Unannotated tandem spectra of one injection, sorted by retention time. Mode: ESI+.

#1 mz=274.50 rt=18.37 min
peak | mz | rel. int.
1 | 57.0707 | 4
2 | 119.0880 | 3
3 | 121.0286 | 4
4 | 131.0875 | 3
5 | 133.1017 | 4
6 | 149.0240 | 100
7 | 150.0264 | 14
8 | 151.1048 | 2
9 | 161.0935 | 2
10 | 179.1448 | 3
11 | 186.2197 | 2
12 | 191.0893 | 4
13 | 201.0456 | 4
14 | 205.0864 | 7
15 | 221.1241 | 2
16 | 239.1468 | 2
17 | 253.2104 | 2
18 | 256.3026 | 13
19 | 257.1933 | 2
20 | 270.3186 | 7

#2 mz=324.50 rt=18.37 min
peak | mz | rel. int.
1 | 91.0533 | 25
2 | 117.0688 | 22
3 | 119.0847 | 25
4 | 121.0998 | 17
5 | 129.0693 | 21
6 | 131.0836 | 30
7 | 133.0949 | 34
8 | 145.0999 | 23
9 | 147.0791 | 44
10 | 147.1150 | 20
11 | 151.0947 | 27
12 | 159.1158 | 22
13 | 161.1303 | 19
14 | 163.0743 | 25
15 | 183.1151 | 18
16 | 267.2097 | 19
17 | 285.2141 | 25
18 | 291.2507 | 75
19 | 303.2304 | 100
20 | 304.2389 | 26
21 | 304.2985 | 39
22 | 309.2148 | 53

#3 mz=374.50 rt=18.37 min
peak | mz | rel. int.
1 | 89.0606 | 24
2 | 129.0658 | 16
3 | 133.0876 | 52
4 | 147.0797 | 18
5 | 149.0252 | 34
6 | 163.0764 | 72
7 | 177.1131 | 20
8 | 195.1234 | 27
9 | 239.1541 | 30
10 | 273.2421 | 15
11 | 327.2345 | 32
12 | 335.2817 | 100
13 | 336.2834 | 27
14 | 337.2942 | 17
15 | 355.0822 | 14
16 | 356.3553 | 12
17 | 357.2660 | 21
18 | 359.2007 | 26
19 | 361.2088 | 13
20 | 365.1388 | 28
21 | 366.3031 | 16
22 | 367.2267 | 69

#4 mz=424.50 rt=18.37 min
peak | mz | rel. int.
1 | 89.0585 | 21
2 | 112.8938 | 9
3 | 133.0852 | 27
4 | 177.1091 | 16
5 | 201.0474 | 10
6 | 229.2159 | 8
7 | 283.1738 | 16
8 | 319.2858 | 9
9 | 395.2979 | 10
10 | 400.3424 | 11
11 | 401.2839 | 16
12 | 403.2173 | 15
13 | 405.1856 | 13
14 | 407.3383 | 25
15 | 409.2756 | 12
16 | 412.3435 | 9
17 | 413.3079 | 11
18 | 417.2608 | 100
19 | 418.2657 | 20
20 | 419.2677 | 12
21 | 420.2847 | 13
22 | 421.1548 | 14

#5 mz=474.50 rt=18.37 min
peak | mz | rel. int.
1 | 89.0592 | 15
2 | 104.1063 | 36
3 | 124.9995 | 11
4 | 133.0865 | 23
5 | 147.0695 | 10
6 | 177.1108 | 12
7 | 184.0732 | 59
8 | 221.0851 | 16
9 | 339.2863 | 10
10 | 341.0155 | 24
11 | 363.3103 | 67
12 | 364.3162 | 15
13 | 401.2646 | 32
14 | 429.0882 | 15
15 | 445.1190 | 19
16 | 446.1255 | 10
17 | 447.1209 | 11
18 | 461.2865 | 100
19 | 462.2906 | 42
20 | 463.2799 | 11
21 | 467.3583 | 80
22 | 468.3647 | 37

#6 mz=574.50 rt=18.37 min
peak | mz | rel. int.
1 | 104.1081 | 11
2 | 184.0748 | 11
3 | 227.2024 | 9
4 | 445.2942 | 6
5 | 489.3231 | 5
6 | 501.2400 | 29
7 | 502.2431 | 9
8 | 503.2530 | 4
9 | 539.3790 | 4
10 | 550.3473 | 4
11 | 551.3430 | 5
12 | 555.3856 | 6
13 | 556.3987 | 8
14 | 560.3154 | 100
15 | 561.3195 | 42
16 | 562.3168 | 19
17 | 563.2076 | 28
18 | 563.3202 | 5
19 | 564.2094 | 6
20 | 564.4419 | 6
21 | 565.2083 | 6
22 | 572.3728 | 45

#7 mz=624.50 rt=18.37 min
peak | mz | rel. int.
1 | 221.0861 | 20
2 | 227.2014 | 41
3 | 341.3091 | 20
4 | 355.0727 | 69
5 | 356.0707 | 18
6 | 357.0684 | 17
7 | 560.3187 | 45
8 | 561.3257 | 23
9 | 583.4069 | 22
10 | 600.4366 | 21
11 | 607.2339 | 27
12 | 608.2452 | 20
13 | 610.1882 | 100
14 | 610.3289 | 62
15 | 611.1891 | 65
16 | 611.3262 | 22
17 | 612.1862 | 54
18 | 616.1777 | 25
19 | 616.4684 | 21
20 | 618.2759 | 18
21 | 621.3657 | 84
22 | 622.3680 | 31

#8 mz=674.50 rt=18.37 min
peak | mz | rel. int.
1 | 184.0723 | 30
2 | 221.0798 | 10
3 | 227.2054 | 13
4 | 341.0162 | 17
5 | 355.0727 | 14
6 | 429.0891 | 23
7 | 430.0791 | 10
8 | 560.3204 | 26
9 | 561.3124 | 11
10 | 647.4240 | 9
11 | 648.4479 | 11
12 | 651.4028 | 9
13 | 655.3200 | 13
14 | 660.2708 | 12
15 | 660.4765 | 17
16 | 663.3935 | 16
17 | 664.4567 | 78
18 | 665.3798 | 100
19 | 666.3971 | 44
20 | 666.4750 | 9
21 | 667.3887 | 11
22 | 671.4639 | 26

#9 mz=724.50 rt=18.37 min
peak | mz | rel. int.
1 | 133.0836 | 3
2 | 184.0719 | 51
3 | 185.0745 | 3
4 | 277.2129 | 4
5 | 560.3062 | 9
6 | 682.4473 | 2
7 | 683.4585 | 3
8 | 691.4526 | 13
9 | 692.4688 | 7
10 | 703.5699 | 82
11 | 704.5732 | 37
12 | 705.5823 | 12
13 | 706.2771 | 4
14 | 706.5859 | 3
15 | 708.4857 | 100
16 | 709.4045 | 8
17 | 709.4880 | 47
18 | 710.4193 | 7
19 | 710.4937 | 12
20 | 711.4344 | 6
21 | 711.5178 | 4
22 | 715.4952 | 2

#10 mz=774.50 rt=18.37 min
peak | mz | rel. int.
1 | 184.0728 | 43
2 | 560.3066 | 10
3 | 735.4798 | 13
4 | 736.4922 | 6
5 | 752.5174 | 100
6 | 753.4346 | 7
7 | 753.5179 | 51
8 | 754.5106 | 22
9 | 755.5327 | 6
10 | 756.5472 | 18
11 | 757.5500 | 9
12 | 758.2230 | 9
13 | 758.5599 | 17
14 | 759.2278 | 13
15 | 759.5751 | 7
16 | 760.2212 | 5
17 | 760.5840 | 53
18 | 761.2214 | 7
19 | 761.5828 | 23
20 | 762.5816 | 6
21 | 768.5809 | 10
22 | 769.5726 | 5

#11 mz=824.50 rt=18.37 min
peak | mz | rel. int.
1 | 184.0739 | 38
2 | 501.2462 | 6
3 | 560.3149 | 25
4 | 566.5168 | 7
5 | 568.5334 | 6
6 | 766.4946 | 6
7 | 785.4728 | 7
8 | 804.5266 | 6
9 | 806.5714 | 100
10 | 807.5736 | 57
11 | 808.5893 | 29
12 | 809.3096 | 6
13 | 809.5855 | 7
14 | 810.6005 | 48
15 | 811.6017 | 18
16 | 812.6041 | 7
17 | 817.4796 | 95
18 | 818.4738 | 48
19 | 819.4832 | 32
20 | 820.5101 | 13
21 | 821.5244 | 6
22 | 822.5209 | 7

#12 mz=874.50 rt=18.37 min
peak | mz | rel. int.
1 | 501.2501 | 19
2 | 519.1825 | 22
3 | 532.3473 | 14
4 | 544.3410 | 38
5 | 545.3472 | 15
6 | 548.3047 | 14
7 | 558.4958 | 15
8 | 560.3116 | 83
9 | 561.3231 | 24
10 | 562.3211 | 17
11 | 563.2136 | 26
12 | 586.4547 | 16
13 | 618.4457 | 15
14 | 678.3868 | 17
15 | 852.4282 | 13
16 | 857.3316 | 15
17 | 861.5007 | 100
18 | 862.5068 | 62
19 | 863.4985 | 29
20 | 864.4870 | 29
21 | 865.6155 | 15
22 | 868.5089 | 25

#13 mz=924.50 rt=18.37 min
peak | mz | rel. int.
1 | 518.3096 | 11
2 | 519.1791 | 16
3 | 534.3029 | 12
4 | 544.3480 | 22
5 | 559.3187 | 12
6 | 560.3110 | 100
7 | 561.3165 | 23
8 | 562.3116 | 22
9 | 563.2048 | 18
10 | 752.3433 | 19
11 | 810.3093 | 14
12 | 884.2641 | 14
13 | 905.4240 | 15
14 | 905.5291 | 58
15 | 906.2768 | 21
16 | 906.4875 | 14
17 | 907.2628 | 19
18 | 909.2866 | 11
19 | 909.4398 | 14
20 | 910.5598 | 13
21 | 918.5116 | 17
22 | 919.9955 | 18

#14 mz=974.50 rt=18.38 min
peak | mz | rel. int.
1 | 501.2311 | 21
2 | 544.3376 | 20
3 | 548.2935 | 13
4 | 560.3056 | 100
5 | 561.3177 | 23
6 | 562.3080 | 24
7 | 692.3788 | 17
8 | 694.3889 | 20
9 | 898.2230 | 21
10 | 902.1974 | 15
11 | 904.2125 | 23
12 | 914.1718 | 15
13 | 916.1940 | 21
14 | 950.5483 | 27
15 | 953.3873 | 17
16 | 956.1433 | 29
17 | 958.1201 | 14
18 | 959.5524 | 34
19 | 960.1323 | 34
20 | 961.4951 | 24
21 | 964.5452 | 17
22 | 971.6326 | 17

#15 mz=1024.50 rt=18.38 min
peak | mz | rel. int.
1 | 503.2311 | 10
2 | 522.3635 | 20
3 | 548.3072 | 16
4 | 560.3088 | 100
5 | 561.3165 | 20
6 | 562.3162 | 21
7 | 684.4177 | 11
8 | 844.2123 | 10
9 | 942.1768 | 14
10 | 944.2413 | 11
11 | 1002.1766 | 15
12 | 1003.3555 | 26
13 | 1003.5814 | 20
14 | 1003.7494 | 15
15 | 1004.1606 | 16
16 | 1004.5966 | 13
17 | 1006.0757 | 22
18 | 1006.6427 | 11
19 | 1009.5082 | 11
20 | 1010.3559 | 13
21 | 1015.3499 | 14
22 | 1018.3867 | 11

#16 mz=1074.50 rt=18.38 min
peak | mz | rel. int.
1 | 371.1252 | 13
2 | 518.2939 | 16
3 | 548.3197 | 26
4 | 549.3220 | 17
5 | 560.3116 | 100
6 | 561.3283 | 26
7 | 562.3137 | 24
8 | 563.1971 | 11
9 | 563.3134 | 11
10 | 798.5441 | 22
11 | 954.1437 | 41
12 | 976.1278 | 23
13 | 992.1118 | 14
14 | 1008.1224 | 14
15 | 1054.2823 | 17
16 | 1060.2589 | 12
17 | 1060.4495 | 22
18 | 1062.9000 | 10
19 | 1068.6093 | 10
20 | 1068.9561 | 15
21 | 1070.6027 | 12
22 | 1072.6736 | 15

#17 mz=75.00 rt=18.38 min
peak | mz | rel. int.
1 | 53.0021 | 15
2 | 53.0392 | 4
3 | 55.0545 | 6
4 | 58.0662 | 3
5 | 59.0502 | 100
6 | 60.0502 | 7
7 | 60.0828 | 6
8 | 61.0299 | 12
9 | 69.0453 | 18
10 | 70.0640 | 5
11 | 72.0455 | 8

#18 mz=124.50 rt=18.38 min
peak | mz | rel. int.
1 | 58.0662 | 71
2 | 59.0500 | 38
3 | 59.0732 | 21
4 | 60.0502 | 5
5 | 65.0390 | 19
6 | 67.0496 | 6
7 | 70.0671 | 5
8 | 72.0817 | 12
9 | 73.0654 | 10
10 | 77.0395 | 18
11 | 81.0680 | 5
12 | 91.0542 | 12
13 | 93.0597 | 10
14 | 105.0694 | 4
15 | 108.0774 | 7
16 | 109.0131 | 6
17 | 114.0896 | 11
18 | 115.0557 | 5
19 | 118.0871 | 100
20 | 119.0898 | 12
21 | 121.0314 | 17
22 | 122.0952 | 11

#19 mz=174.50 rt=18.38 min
peak | mz | rel. int.
1 | 73.0663 | 17
2 | 77.0399 | 11
3 | 93.0689 | 12
4 | 105.0704 | 20
5 | 107.0505 | 13
6 | 119.0865 | 13
7 | 121.0295 | 12
8 | 128.0651 | 12
9 | 131.0517 | 10
10 | 133.0632 | 16
11 | 135.0458 | 29
12 | 135.1057 | 12
13 | 147.1086 | 12
14 | 149.0238 | 39
15 | 157.0902 | 11
16 | 158.0980 | 13
17 | 158.1544 | 100
18 | 163.0394 | 13
19 | 164.1268 | 12
20 | 165.0678 | 10
21 | 165.0939 | 10
22 | 170.0956 | 13

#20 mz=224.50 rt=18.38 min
peak | mz | rel. int.
1 | 73.0638 | 17
2 | 91.0532 | 23
3 | 93.0699 | 20
4 | 121.0292 | 16
5 | 129.0687 | 22
6 | 133.0985 | 21
7 | 145.1009 | 15
8 | 149.0231 | 100
9 | 159.0659 | 43
10 | 165.0563 | 22
11 | 177.0564 | 23
12 | 179.1064 | 20
13 | 193.1228 | 16
14 | 203.1447 | 15
15 | 205.1579 | 90
16 | 206.1594 | 20
17 | 207.1617 | 15
18 | 214.0896 | 31
19 | 217.1146 | 22
20 | 219.1749 | 27
21 | 220.1858 | 20
22 | 221.1290 | 16

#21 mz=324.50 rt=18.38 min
peak | mz | rel. int.
1 | 91.0550 | 26
2 | 117.0701 | 27
3 | 119.0866 | 32
4 | 121.1023 | 20
5 | 129.0702 | 25
6 | 131.0867 | 37
7 | 133.0970 | 48
8 | 143.0847 | 21
9 | 145.1008 | 29
10 | 147.0813 | 55
11 | 151.0967 | 44
12 | 157.0998 | 26
13 | 159.1142 | 26
14 | 161.1338 | 27
15 | 163.0766 | 27
16 | 171.1180 | 20
17 | 183.1162 | 21
18 | 291.2491 | 57
19 | 303.2319 | 100
20 | 304.2357 | 21
21 | 304.2993 | 59
22 | 309.2159 | 60

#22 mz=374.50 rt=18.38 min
peak | mz | rel. int.
1 | 89.0585 | 27
2 | 129.0600 | 11
3 | 133.0869 | 39
4 | 147.0799 | 12
5 | 149.0237 | 24
6 | 161.1339 | 11
7 | 163.0751 | 56
8 | 177.1119 | 12
9 | 195.1209 | 25
10 | 239.1526 | 20
11 | 327.2356 | 16
12 | 335.2802 | 100
13 | 336.2892 | 23
14 | 355.0751 | 11
15 | 357.1747 | 11
16 | 357.2635 | 13
17 | 359.1999 | 19
18 | 360.2037 | 11
19 | 365.1359 | 16
20 | 367.2213 | 54
21 | 368.2241 | 21
22 | 371.2970 | 13

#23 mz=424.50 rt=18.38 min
peak | mz | rel. int.
1 | 89.0594 | 24
2 | 133.0849 | 26
3 | 177.1121 | 13
4 | 283.1738 | 19
5 | 319.2810 | 12
6 | 395.2937 | 15
7 | 400.3397 | 11
8 | 401.1890 | 11
9 | 401.2860 | 19
10 | 404.2546 | 9
11 | 405.1837 | 9
12 | 407.1886 | 8
13 | 407.3370 | 28
14 | 409.2180 | 10
15 | 413.2953 | 10
16 | 415.2659 | 10
17 | 417.2596 | 100
18 | 418.2659 | 28
19 | 419.2561 | 16
20 | 421.1561 | 13
21 | 421.2323 | 10
22 | 422.3299 | 14

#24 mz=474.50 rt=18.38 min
peak | mz | rel. int.
1 | 86.0942 | 15
2 | 89.0583 | 20
3 | 104.1064 | 57
4 | 112.8946 | 16
5 | 125.0006 | 16
6 | 133.0846 | 20
7 | 147.0657 | 21
8 | 184.0730 | 77
9 | 207.0350 | 15
10 | 281.0481 | 14
11 | 341.0170 | 38
12 | 363.3079 | 62
13 | 364.3148 | 13
14 | 380.3359 | 18
15 | 401.2669 | 39
16 | 429.0888 | 15
17 | 445.1186 | 21
18 | 461.2893 | 100
19 | 462.2905 | 42
20 | 463.2859 | 13
21 | 467.3553 | 75
22 | 468.3672 | 36

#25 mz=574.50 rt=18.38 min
peak | mz | rel. int.
1 | 104.1065 | 9
2 | 184.0744 | 8
3 | 227.2007 | 8
4 | 445.2892 | 6
5 | 489.3239 | 8
6 | 501.2386 | 25
7 | 502.2368 | 5
8 | 503.2432 | 6
9 | 522.3544 | 3
10 | 539.3790 | 4
11 | 551.3403 | 4
12 | 554.3628 | 5
13 | 555.4158 | 4
14 | 556.4072 | 6
15 | 560.3119 | 100
16 | 561.3161 | 45
17 | 562.3175 | 23
18 | 563.2056 | 22
19 | 563.3162 | 7
20 | 564.2053 | 3
21 | 564.4339 | 5
22 | 572.3720 | 48

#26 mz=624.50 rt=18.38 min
peak | mz | rel. int.
1 | 221.0832 | 22
2 | 227.1994 | 32
3 | 341.3047 | 16
4 | 355.0684 | 70
5 | 356.0679 | 28
6 | 357.0692 | 19
7 | 560.3149 | 34
8 | 583.3964 | 17
9 | 601.4335 | 14
10 | 602.4377 | 14
11 | 607.2360 | 31
12 | 610.1860 | 100
13 | 610.3301 | 42
14 | 611.1795 | 59
15 | 611.3236 | 14
16 | 612.1808 | 48
17 | 612.3369 | 13
18 | 613.1917 | 17
19 | 616.1846 | 19
20 | 616.4666 | 24
21 | 621.3655 | 59
22 | 622.3713 | 21

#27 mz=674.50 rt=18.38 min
peak | mz | rel. int.
1 | 133.0846 | 13
2 | 184.0734 | 29
3 | 227.2016 | 14
4 | 341.0173 | 21
5 | 355.0666 | 14
6 | 407.1812 | 9
7 | 429.0891 | 27
8 | 431.0806 | 11
9 | 560.3098 | 20
10 | 647.4423 | 11
11 | 652.4313 | 10
12 | 653.3347 | 9
13 | 660.4888 | 13
14 | 661.2823 | 9
15 | 664.4619 | 100
16 | 665.3848 | 77
17 | 665.4619 | 31
18 | 666.3951 | 28
19 | 667.3906 | 10
20 | 668.3860 | 12
21 | 671.3384 | 11
22 | 671.4578 | 20

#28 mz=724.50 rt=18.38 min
peak | mz | rel. int.
1 | 133.0870 | 4
2 | 177.1156 | 3
3 | 184.0741 | 51
4 | 185.0766 | 3
5 | 277.2173 | 3
6 | 560.3079 | 7
7 | 682.4549 | 5
8 | 684.4672 | 3
9 | 691.4669 | 14
10 | 692.4717 | 6
11 | 703.5782 | 70
12 | 704.5797 | 33
13 | 705.5793 | 10
14 | 708.3901 | 3
15 | 708.4929 | 100
16 | 709.4113 | 8
17 | 709.4962 | 47
18 | 710.4922 | 16
19 | 712.4421 | 4
20 | 715.4617 | 3
21 | 717.5439 | 4
22 | 719.5455 | 3

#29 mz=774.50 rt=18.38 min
peak | mz | rel. int.
1 | 184.0753 | 34
2 | 560.3122 | 8
3 | 735.4847 | 10
4 | 736.5004 | 6
5 | 752.5175 | 100
6 | 753.5227 | 52
7 | 754.5159 | 20
8 | 755.5457 | 3
9 | 756.5488 | 16
10 | 757.3407 | 4
11 | 757.4744 | 5
12 | 757.5630 | 6
13 | 758.5687 | 11
14 | 759.2102 | 6
15 | 759.5667 | 7
16 | 760.2237 | 6
17 | 760.5895 | 35
18 | 761.5831 | 24
19 | 762.5979 | 6
20 | 768.4836 | 4
21 | 768.5789 | 6
22 | 772.5684 | 6

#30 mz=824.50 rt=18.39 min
peak | mz | rel. int.
1 | 184.0755 | 41
2 | 503.2096 | 6
3 | 519.1878 | 6
4 | 544.3516 | 9
5 | 560.3140 | 23
6 | 566.5326 | 8
7 | 785.4693 | 9
8 | 805.6035 | 6
9 | 806.5747 | 100
10 | 807.4587 | 7
11 | 807.5773 | 41
12 | 808.5895 | 22
13 | 809.5928 | 6
14 | 810.5980 | 29
15 | 811.5143 | 8
16 | 811.6116 | 21
17 | 812.6123 | 10
18 | 813.6164 | 8
19 | 817.4728 | 84
20 | 818.4850 | 42
21 | 819.4791 | 19
22 | 820.5756 | 9

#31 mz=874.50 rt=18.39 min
peak | mz | rel. int.
1 | 518.3052 | 19
2 | 519.1828 | 16
3 | 530.5484 | 16
4 | 532.3464 | 15
5 | 546.4814 | 17
6 | 548.3156 | 19
7 | 560.3110 | 100
8 | 561.3196 | 44
9 | 562.3039 | 22
10 | 563.2026 | 42
11 | 600.4780 | 23
12 | 602.4679 | 29
13 | 618.4428 | 27
14 | 676.3916 | 14
15 | 720.3939 | 17
16 | 854.5125 | 17
17 | 861.4980 | 91
18 | 862.4965 | 58
19 | 863.5071 | 30
20 | 864.4078 | 19
21 | 864.5040 | 24
22 | 868.5706 | 14

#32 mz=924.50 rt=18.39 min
peak | mz | rel. int.
1 | 501.2374 | 19
2 | 548.3059 | 14
3 | 560.3055 | 100
4 | 561.3093 | 37
5 | 562.3100 | 22
6 | 563.2039 | 25
7 | 690.3889 | 18
8 | 692.3763 | 48
9 | 694.3798 | 18
10 | 696.3593 | 14
11 | 752.3266 | 16
12 | 764.3497 | 15
13 | 808.3298 | 15
14 | 902.5284 | 16
15 | 904.5474 | 23
16 | 905.5539 | 44
17 | 906.2329 | 15
18 | 906.5329 | 40
19 | 907.5004 | 27
20 | 908.2161 | 16
21 | 913.9300 | 22
22 | 922.0079 | 39

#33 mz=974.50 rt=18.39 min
peak | mz | rel. int.
1 | 486.5512 | 19
2 | 560.3121 | 100
3 | 561.3189 | 19
4 | 562.3085 | 36
5 | 610.3270 | 20
6 | 676.4272 | 17
7 | 694.3829 | 20
8 | 953.4960 | 18
9 | 955.4851 | 35
10 | 956.1506 | 18
11 | 957.3484 | 18
12 | 958.1794 | 30
13 | 960.1467 | 23
14 | 960.4095 | 18
15 | 960.5364 | 16
16 | 960.9304 | 23
17 | 962.0426 | 21
18 | 962.1633 | 22
19 | 966.5051 | 18
20 | 966.5751 | 16
21 | 969.3715 | 16
22 | 972.1505 | 23

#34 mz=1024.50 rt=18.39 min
peak | mz | rel. int.
1 | 501.2440 | 33
2 | 522.3523 | 17
3 | 544.3568 | 13
4 | 560.3137 | 100
5 | 562.3027 | 16
6 | 710.3635 | 19
7 | 741.5308 | 34
8 | 940.2143 | 22
9 | 956.1943 | 15
10 | 974.1655 | 20
11 | 1002.1812 | 13
12 | 1002.3511 | 13
13 | 1003.3842 | 13
14 | 1004.4625 | 30
15 | 1006.1088 | 15
16 | 1009.5417 | 16
17 | 1010.0470 | 13
18 | 1012.5729 | 18
19 | 1012.6697 | 19
20 | 1013.3494 | 15
21 | 1015.4360 | 15
22 | 1022.2826 | 18

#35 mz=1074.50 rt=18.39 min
peak | mz | rel. int.
1 | 501.2313 | 14
2 | 560.3198 | 100
3 | 561.3215 | 23
4 | 562.3030 | 18
5 | 563.1997 | 31
6 | 587.3440 | 20
7 | 741.5229 | 15
8 | 960.1259 | 20
9 | 1050.6382 | 24
10 | 1057.5477 | 15
11 | 1058.0254 | 12
12 | 1059.6818 | 12
13 | 1063.0244 | 18
14 | 1063.4988 | 23
15 | 1065.7136 | 14
16 | 1065.9133 | 12
17 | 1066.7388 | 24
18 | 1069.5957 | 12
19 | 1069.8729 | 21
20 | 1071.6534 | 14
21 | 1072.2300 | 12
22 | 1072.8127 | 38

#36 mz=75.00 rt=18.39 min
peak | mz | rel. int.
1 | 53.0036 | 7
2 | 53.0390 | 3
3 | 55.0543 | 2
4 | 56.0501 | 5
5 | 58.0661 | 4
6 | 58.8670 | 3
7 | 59.0503 | 100
8 | 60.0503 | 6
9 | 60.0806 | 2
10 | 61.0353 | 10
11 | 65.0398 | 3
12 | 69.0447 | 18
13 | 70.0640 | 3
14 | 71.0457 | 4

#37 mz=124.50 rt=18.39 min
peak | mz | rel. int.
1 | 55.0541 | 5
2 | 58.0656 | 66
3 | 59.0502 | 29
4 | 59.0726 | 19
5 | 60.0461 | 6
6 | 61.0293 | 6
7 | 65.0391 | 16
8 | 72.0814 | 16
9 | 73.0654 | 8
10 | 77.0378 | 10
11 | 85.0483 | 7
12 | 91.0541 | 8
13 | 93.0643 | 7
14 | 107.0529 | 7
15 | 108.0858 | 5
16 | 109.0139 | 6
17 | 114.0923 | 5
18 | 117.0667 | 7
19 | 118.0854 | 100
20 | 119.0872 | 23
21 | 120.0886 | 11
22 | 121.0336 | 12

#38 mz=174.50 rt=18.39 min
peak | mz | rel. int.
1 | 89.0567 | 11
2 | 105.0673 | 8
3 | 112.8944 | 8
4 | 114.8923 | 8
5 | 117.0692 | 9
6 | 129.0660 | 10
7 | 133.0664 | 16
8 | 135.0426 | 18
9 | 135.0998 | 19
10 | 137.0655 | 8
11 | 149.0211 | 30
12 | 151.0738 | 10
13 | 158.0931 | 15
14 | 158.1526 | 100
15 | 159.1543 | 12
16 | 162.1107 | 12
17 | 163.0389 | 8
18 | 163.1248 | 11
19 | 165.0874 | 7
20 | 167.0933 | 8
21 | 169.0797 | 8
22 | 170.0948 | 18

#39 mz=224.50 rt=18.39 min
peak | mz | rel. int.
1 | 73.0657 | 17
2 | 91.0555 | 24
3 | 93.0690 | 23
4 | 95.0839 | 17
5 | 129.0681 | 22
6 | 131.0844 | 23
7 | 133.0939 | 16
8 | 145.1059 | 20
9 | 149.0241 | 100
10 | 159.0656 | 48
11 | 163.1460 | 20
12 | 165.0626 | 22
13 | 173.0883 | 18
14 | 177.0517 | 29
15 | 204.1393 | 23
16 | 205.1585 | 50
17 | 209.1516 | 17
18 | 215.1378 | 16
19 | 217.1097 | 25
20 | 219.1775 | 32
21 | 220.1806 | 21
22 | 222.1109 | 24

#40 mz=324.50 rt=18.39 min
peak | mz | rel. int.
1 | 91.0532 | 43
2 | 105.0695 | 24
3 | 117.0702 | 22
4 | 119.0846 | 40
5 | 121.1000 | 21
6 | 129.0698 | 36
7 | 131.0853 | 41
8 | 133.0987 | 46
9 | 143.0849 | 24
10 | 145.1015 | 29
11 | 147.0815 | 65
12 | 151.0961 | 36
13 | 157.1006 | 23
14 | 159.1174 | 29
15 | 161.1313 | 21
16 | 163.0765 | 26
17 | 171.1171 | 25
18 | 173.1337 | 24
19 | 291.2515 | 100
20 | 303.2328 | 92
21 | 304.3014 | 41
22 | 309.2220 | 53

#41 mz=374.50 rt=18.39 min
peak | mz | rel. int.
1 | 71.0851 | 10
2 | 89.0588 | 35
3 | 129.0565 | 14
4 | 133.0864 | 37
5 | 147.0780 | 14
6 | 149.0224 | 33
7 | 163.0747 | 54
8 | 177.1117 | 20
9 | 195.1233 | 26
10 | 229.2161 | 15
11 | 239.1492 | 17
12 | 327.2272 | 13
13 | 335.2777 | 100
14 | 336.2869 | 27
15 | 352.3055 | 11
16 | 355.0989 | 11
17 | 357.2714 | 22
18 | 359.1974 | 24
19 | 365.1404 | 16
20 | 367.2246 | 43
21 | 368.2324 | 13
22 | 371.2927 | 12

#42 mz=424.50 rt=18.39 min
peak | mz | rel. int.
1 | 89.0586 | 16
2 | 112.8938 | 9
3 | 133.0838 | 23
4 | 177.1116 | 11
5 | 266.2830 | 7
6 | 283.1740 | 14
7 | 284.2933 | 7
8 | 289.1827 | 7
9 | 395.2928 | 12
10 | 400.3427 | 10
11 | 401.1893 | 10
12 | 401.2802 | 19
13 | 407.3373 | 25
14 | 408.3485 | 7
15 | 410.2921 | 10
16 | 413.3082 | 8
17 | 417.2608 | 100
18 | 418.2616 | 36
19 | 419.2608 | 12
20 | 420.2792 | 7
21 | 421.1582 | 11
22 | 421.2332 | 8

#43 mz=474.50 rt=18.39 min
peak | mz | rel. int.
1 | 89.0600 | 12
2 | 104.1071 | 27
3 | 133.0868 | 17
4 | 184.0744 | 42
5 | 341.0204 | 21
6 | 363.3141 | 45
7 | 364.3187 | 10
8 | 380.3375 | 17
9 | 401.2646 | 25
10 | 429.0892 | 15
11 | 445.1217 | 27
12 | 446.1231 | 18
13 | 451.3705 | 12
14 | 459.1867 | 11
15 | 461.2921 | 100
16 | 462.1589 | 11
17 | 462.2925 | 31
18 | 463.2920 | 15
19 | 465.3249 | 10
20 | 466.3334 | 16
21 | 467.3612 | 73
22 | 468.3752 | 31

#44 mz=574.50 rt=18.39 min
peak | mz | rel. int.
1 | 104.1075 | 12
2 | 184.0740 | 12
3 | 227.2010 | 11
4 | 445.2927 | 6
5 | 489.3148 | 11
6 | 501.2382 | 25
7 | 502.2419 | 8
8 | 503.2495 | 7
9 | 539.3719 | 7
10 | 554.3606 | 5
11 | 555.4090 | 5
12 | 556.4033 | 8
13 | 560.3135 | 100
14 | 561.3159 | 38
15 | 562.3141 | 20
16 | 563.2073 | 28
17 | 563.3170 | 7
18 | 564.2140 | 8
19 | 564.4364 | 8
20 | 565.2048 | 5
21 | 572.3716 | 46
22 | 572.4460 | 4

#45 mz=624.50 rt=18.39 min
peak | mz | rel. int.
1 | 221.0836 | 21
2 | 227.2002 | 44
3 | 341.3019 | 27
4 | 355.0697 | 79
5 | 356.0690 | 32
6 | 357.0677 | 18
7 | 560.3097 | 48
8 | 600.4247 | 25
9 | 605.3794 | 20
10 | 607.2225 | 52
11 | 608.2377 | 19
12 | 610.1764 | 100
13 | 610.3272 | 40
14 | 611.1818 | 50
15 | 611.3249 | 29
16 | 612.1842 | 55
17 | 613.1765 | 19
18 | 616.1740 | 18
19 | 616.4533 | 21
20 | 620.4630 | 19
21 | 621.3578 | 80
22 | 622.3596 | 26

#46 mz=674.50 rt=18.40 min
peak | mz | rel. int.
1 | 133.0858 | 6
2 | 184.0730 | 15
3 | 227.1980 | 9
4 | 277.2173 | 7
5 | 341.0172 | 10
6 | 355.0645 | 8
7 | 371.1144 | 5
8 | 429.0868 | 16
9 | 560.3098 | 12
10 | 616.1761 | 5
11 | 647.4297 | 15
12 | 648.4383 | 6
13 | 653.4280 | 5
14 | 660.4752 | 9
15 | 664.4622 | 100
16 | 665.3892 | 47
17 | 665.4615 | 31
18 | 666.3920 | 17
19 | 666.4586 | 14
20 | 667.3983 | 5
21 | 671.4567 | 8
22 | 672.4634 | 7

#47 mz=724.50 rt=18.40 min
peak | mz | rel. int.
1 | 133.0875 | 4
2 | 184.0741 | 43
3 | 277.2169 | 3
4 | 560.3050 | 5
5 | 666.4808 | 3
6 | 682.4583 | 4
7 | 691.4631 | 12
8 | 692.4722 | 6
9 | 701.5626 | 3
10 | 703.5788 | 67
11 | 704.5743 | 32
12 | 705.5815 | 9
13 | 708.4922 | 100
14 | 709.4064 | 10
15 | 709.4929 | 42
16 | 710.4961 | 16
17 | 711.4542 | 5
18 | 713.4354 | 4
19 | 715.4905 | 3
20 | 718.5676 | 4
21 | 720.3371 | 3
22 | 722.3770 | 3

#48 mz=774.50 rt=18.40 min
peak | mz | rel. int.
1 | 133.0861 | 4
2 | 184.0735 | 35
3 | 277.2169 | 4
4 | 560.3077 | 6
5 | 735.4786 | 8
6 | 736.4794 | 6
7 | 752.5180 | 100
8 | 753.4287 | 4
9 | 753.5210 | 42
10 | 754.5199 | 19
11 | 755.5189 | 4
12 | 756.5486 | 15
13 | 757.5591 | 8
14 | 758.2236 | 7
15 | 758.5742 | 11
16 | 759.2388 | 6
17 | 759.5684 | 8
18 | 760.5859 | 45
19 | 761.5886 | 19
20 | 762.5934 | 8
21 | 768.5618 | 9
22 | 772.5771 | 4

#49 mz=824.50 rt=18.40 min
peak | mz | rel. int.
1 | 184.0731 | 36
2 | 355.0696 | 7
3 | 560.3067 | 16
4 | 561.3148 | 11
5 | 741.5253 | 7
6 | 801.5166 | 7
7 | 803.5800 | 7
8 | 804.5635 | 15
9 | 805.5497 | 9
10 | 806.5623 | 100
11 | 807.5748 | 45
12 | 808.5892 | 25
13 | 810.6018 | 32
14 | 811.6125 | 31
15 | 812.6252 | 8
16 | 816.5471 | 8
17 | 817.4686 | 72
18 | 818.4797 | 49
19 | 819.4742 | 24
20 | 820.4949 | 13
21 | 820.5596 | 9
22 | 822.5364 | 12

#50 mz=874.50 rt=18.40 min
peak | mz | rel. int.
1 | 421.1383 | 17
2 | 475.1942 | 11
3 | 519.1911 | 13
4 | 544.3385 | 27
5 | 548.3338 | 11
6 | 555.2183 | 11
7 | 560.3080 | 54
8 | 561.3182 | 13
9 | 562.3086 | 17
10 | 563.2068 | 11
11 | 586.4729 | 12
12 | 600.4713 | 12
13 | 618.4595 | 17
14 | 662.4354 | 12
15 | 678.3984 | 15
16 | 733.4039 | 12
17 | 736.3580 | 14
18 | 741.5442 | 12
19 | 851.4399 | 12
20 | 861.4863 | 100
21 | 862.4995 | 46
22 | 863.4877 | 19

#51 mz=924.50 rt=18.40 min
peak | mz | rel. int.
1 | 560.3151 | 100
2 | 561.3225 | 36
3 | 562.3079 | 40
4 | 563.2050 | 51
5 | 610.3380 | 26
6 | 627.5258 | 50
7 | 632.4255 | 43
8 | 690.3878 | 31
9 | 694.3806 | 37
10 | 750.3399 | 27
11 | 794.3118 | 35
12 | 870.2313 | 31
13 | 905.5393 | 86
14 | 906.0191 | 35
15 | 906.2657 | 62
16 | 906.5178 | 58
17 | 907.5096 | 35
18 | 909.3335 | 28
19 | 914.4709 | 50
20 | 915.4985 | 34
21 | 919.3862 | 48
22 | 922.0256 | 41

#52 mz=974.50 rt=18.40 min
peak | mz | rel. int.
1 | 560.3143 | 100
2 | 561.3139 | 24
3 | 562.3229 | 45
4 | 676.4034 | 17
5 | 692.3957 | 30
6 | 694.3698 | 25
7 | 860.2203 | 17
8 | 914.1761 | 20
9 | 918.1657 | 25
10 | 952.1708 | 18
11 | 954.1785 | 36
12 | 955.5093 | 18
13 | 957.4969 | 18
14 | 957.9791 | 44
15 | 958.1552 | 21
16 | 960.1749 | 23
17 | 962.1712 | 23
18 | 964.5936 | 23
19 | 968.1592 | 18
20 | 972.1082 | 20
21 | 972.3749 | 23
22 | 972.6279 | 18

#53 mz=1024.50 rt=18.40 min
peak | mz | rel. int.
1 | 501.2406 | 20
2 | 544.3432 | 17
3 | 548.3110 | 18
4 | 560.3138 | 100
5 | 561.3135 | 36
6 | 562.3209 | 21
7 | 563.2089 | 17
8 | 563.3244 | 30
9 | 636.4156 | 18
10 | 741.5417 | 26
11 | 778.8166 | 25
12 | 1002.8021 | 42
13 | 1006.7414 | 23
14 | 1008.4439 | 17
15 | 1010.3612 | 38
16 | 1010.6036 | 34
17 | 1013.4879 | 29
18 | 1013.6137 | 34
19 | 1014.2792 | 29
20 | 1017.7453 | 19
21 | 1017.8805 | 15
22 | 1022.6077 | 19

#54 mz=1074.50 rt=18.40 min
peak | mz | rel. int.
1 | 104.1109 | 12
2 | 542.5045 | 13
3 | 560.3099 | 100
4 | 561.3124 | 38
5 | 563.3304 | 18
6 | 564.1989 | 15
7 | 741.5264 | 13
8 | 956.1559 | 14
9 | 960.1600 | 14
10 | 962.1653 | 14
11 | 988.0771 | 20
12 | 1000.0543 | 26
13 | 1053.8219 | 15
14 | 1055.6382 | 27
15 | 1061.5979 | 24
16 | 1062.5732 | 39
17 | 1070.0669 | 15
18 | 1071.4163 | 12
19 | 1071.6012 | 18
20 | 1071.6566 | 12
21 | 1071.8739 | 18
22 | 1072.6879 | 18

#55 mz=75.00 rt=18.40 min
peak | mz | rel. int.
1 | 51.0222 | 6
2 | 53.0021 | 18
3 | 55.0536 | 4
4 | 56.0490 | 4
5 | 58.0676 | 2
6 | 59.0486 | 100
7 | 60.0471 | 9
8 | 60.0789 | 6
9 | 61.0261 | 3
10 | 61.0381 | 5
11 | 68.0461 | 5
12 | 69.0431 | 19
13 | 70.0627 | 2
14 | 72.0451 | 4

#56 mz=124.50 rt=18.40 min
peak | mz | rel. int.
1 | 57.0698 | 7
2 | 58.0646 | 78
3 | 59.0485 | 42
4 | 59.0702 | 22
5 | 65.0380 | 25
6 | 72.0810 | 9
7 | 73.0634 | 11
8 | 77.0369 | 10
9 | 79.0543 | 8
10 | 83.0866 | 7
11 | 91.0537 | 12
12 | 108.0753 | 8
13 | 109.0105 | 6
14 | 111.0834 | 6
15 | 114.0902 | 10
16 | 115.0553 | 5
17 | 116.0687 | 9
18 | 118.0856 | 100
19 | 119.0895 | 15
20 | 121.0279 | 12
21 | 121.0878 | 10
22 | 122.0929 | 16

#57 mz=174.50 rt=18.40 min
peak | mz | rel. int.
1 | 55.0547 | 20
2 | 57.0718 | 28
3 | 77.0385 | 22
4 | 84.0838 | 19
5 | 91.0555 | 24
6 | 93.0634 | 21
7 | 105.0339 | 23
8 | 105.0724 | 33
9 | 107.0516 | 20
10 | 108.0517 | 22
11 | 112.8966 | 26
12 | 124.0902 | 19
13 | 128.0660 | 20
14 | 131.0857 | 30
15 | 133.0683 | 35
16 | 135.0463 | 72
17 | 135.1009 | 40
18 | 149.0248 | 88
19 | 156.0828 | 20
20 | 158.1555 | 100
21 | 162.1223 | 31
22 | 172.1120 | 26

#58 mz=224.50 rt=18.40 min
peak | mz | rel. int.
1 | 57.0697 | 21
2 | 73.0659 | 18
3 | 77.0383 | 19
4 | 91.0536 | 16
5 | 93.0702 | 23
6 | 129.0669 | 22
7 | 141.0010 | 18
8 | 145.0995 | 20
9 | 149.0242 | 95
10 | 159.0654 | 39
11 | 165.0537 | 16
12 | 177.1265 | 20
13 | 179.1077 | 23
14 | 201.0988 | 20
15 | 203.1441 | 16
16 | 205.1578 | 100
17 | 206.1669 | 26
18 | 207.1617 | 16
19 | 211.2071 | 17
20 | 217.1037 | 20
21 | 219.1736 | 19
22 | 220.1814 | 30

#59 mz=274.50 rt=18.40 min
peak | mz | rel. int.
1 | 57.0701 | 4
2 | 107.0699 | 3
3 | 112.8956 | 2
4 | 121.0301 | 3
5 | 133.1006 | 2
6 | 149.0240 | 100
7 | 150.0268 | 14
8 | 201.0453 | 4
9 | 205.0892 | 9
10 | 247.2285 | 4
11 | 253.2176 | 4
12 | 256.3002 | 12
13 | 257.1912 | 2
14 | 258.1112 | 2
15 | 261.1847 | 2
16 | 269.2148 | 3
17 | 270.3135 | 9
18 | 271.3165 | 2

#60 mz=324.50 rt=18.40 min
peak | mz | rel. int.
1 | 89.0610 | 26
2 | 91.0552 | 27
3 | 105.0703 | 22
4 | 119.0855 | 29
5 | 129.0698 | 24
6 | 131.0857 | 37
7 | 133.0948 | 57
8 | 143.0845 | 20
9 | 145.1017 | 21
10 | 147.0808 | 56
11 | 147.1166 | 20
12 | 151.0948 | 44
13 | 157.1013 | 22
14 | 159.1150 | 27
15 | 161.1296 | 24
16 | 163.0744 | 27
17 | 199.1511 | 26
18 | 291.2531 | 100
19 | 303.2321 | 100
20 | 304.2385 | 27
21 | 304.3005 | 52
22 | 309.2198 | 62

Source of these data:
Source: Homo sapiens
MS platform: TripleTOF 5600+
Sample: method: SWATH positive mode; clinical group: NASH without carcinoma; material: serum
Title: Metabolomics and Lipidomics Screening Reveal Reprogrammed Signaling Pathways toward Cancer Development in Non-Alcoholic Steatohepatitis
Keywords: NASH, HCC, Cancer, Metabolomics
Accession: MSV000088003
